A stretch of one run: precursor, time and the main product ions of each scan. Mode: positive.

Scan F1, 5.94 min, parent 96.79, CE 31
Ion m/z, I
97.10, 286
79.03, 622
69.31, 1000

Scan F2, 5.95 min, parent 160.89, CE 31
Ion m/z, I
144.08, 41
143.02, 131
142.03, 47
133.08, 31
129.11, 1000
128.21, 113
119.07, 16
118.18, 13
117.08, 91
115.03, 16
114.11, 19
105.23, 13
101.18, 19
100.28, 11

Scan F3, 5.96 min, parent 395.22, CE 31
Ion m/z, I
264.82, 218
264.04, 37
153.06, 1000

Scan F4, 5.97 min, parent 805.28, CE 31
Ion m/z, I
805.27, 479
793.74, 280
787.87, 319
786.89, 1000
785.67, 601
784.36, 399
773.75, 788
772.45, 714
771.70, 608
758.94, 245
757.22, 222
749.33, 182
744.98, 302
725.76, 243
720.37, 280
694.44, 326
671.03, 280
503.49, 338
435.28, 258
409.39, 238
408.79, 234
364.74, 308

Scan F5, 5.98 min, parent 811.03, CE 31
Ion m/z, I
417.28, 1000

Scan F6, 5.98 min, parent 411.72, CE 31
Ion m/z, I
405.80, 182
397.21, 569
395.43, 155
394.53, 275
393.43, 535
392.25, 254
386.97, 211
385.03, 515
382.92, 296
379.34, 1000
378.68, 568
370.93, 221
367.09, 262
365.10, 177
351.12, 321
345.05, 724
337.23, 390
318.43, 279
303.34, 232
282.39, 412
280.93, 610
269.05, 149

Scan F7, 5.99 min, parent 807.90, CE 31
Ion m/z, I
797.89, 323
789.91, 406
789.03, 871
775.70, 384
774.64, 903
773.80, 281
767.79, 363
765.78, 306
763.08, 1000
761.89, 468
760.75, 336
734.20, 297
703.92, 349
666.98, 330
656.38, 369
655.68, 770
653.61, 389
651.13, 529
625.30, 450
610.16, 488
609.30, 295
543.29, 312

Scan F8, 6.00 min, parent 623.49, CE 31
Ion m/z, I
587.23, 53
579.24, 15
515.00, 20
496.85, 18
475.14, 39
453.10, 27
428.01, 11
426.28, 1000
425.11, 66
423.98, 14
370.19, 176
369.01, 20
368.05, 11
341.05, 12
314.68, 10
313.91, 54
258.10, 12

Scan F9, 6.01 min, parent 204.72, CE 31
Ion m/z, I
189.97, 17
187.14, 70
186.08, 127
180.00, 17
179.02, 139
177.04, 48
176.19, 18
175.04, 20
172.96, 57
172.08, 53
170.17, 18
163.08, 44
162.13, 42
160.95, 1000
159.90, 109
159.07, 68
158.08, 38
157.12, 31
154.13, 20
149.13, 21
145.12, 17
70.01, 28

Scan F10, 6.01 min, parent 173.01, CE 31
Ion m/z, I
158.87, 14
141.05, 1000

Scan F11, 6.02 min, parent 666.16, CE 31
Ion m/z, I
651.08, 137
648.50, 334
647.20, 344
642.05, 173
638.50, 207
637.14, 134
636.37, 201
634.96, 299
633.36, 146
622.59, 242
621.67, 427
620.68, 325
619.50, 181
615.89, 174
609.22, 359
605.52, 187
604.59, 149
535.26, 148
508.15, 268
507.17, 1000
485.34, 144
382.84, 144

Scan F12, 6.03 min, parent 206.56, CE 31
Ion m/z, I
194.95, 96
192.17, 136
191.09, 130
190.13, 79
189.14, 333
188.11, 110
179.13, 339
178.35, 175
176.98, 556
175.03, 1000
173.94, 647
165.03, 116
164.21, 83
163.05, 621
162.16, 342
161.05, 412
160.11, 58
151.09, 84
147.06, 72
133.26, 69
123.04, 85
99.98, 73

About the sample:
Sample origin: Rattus norvegicus
MS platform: Thermo Q Exactive Orbitrap
Study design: Study of cerebral metabolite pools in rat brain after acute cocaine injection and after withdrawal following repeated cocaine, compared with controls.
Method: positive mode, reversed phase C18-PFP
Material: brain tissue
Sample: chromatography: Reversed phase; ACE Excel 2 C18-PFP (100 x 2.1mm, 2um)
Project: Cocaine administration and withdrawal
Accession: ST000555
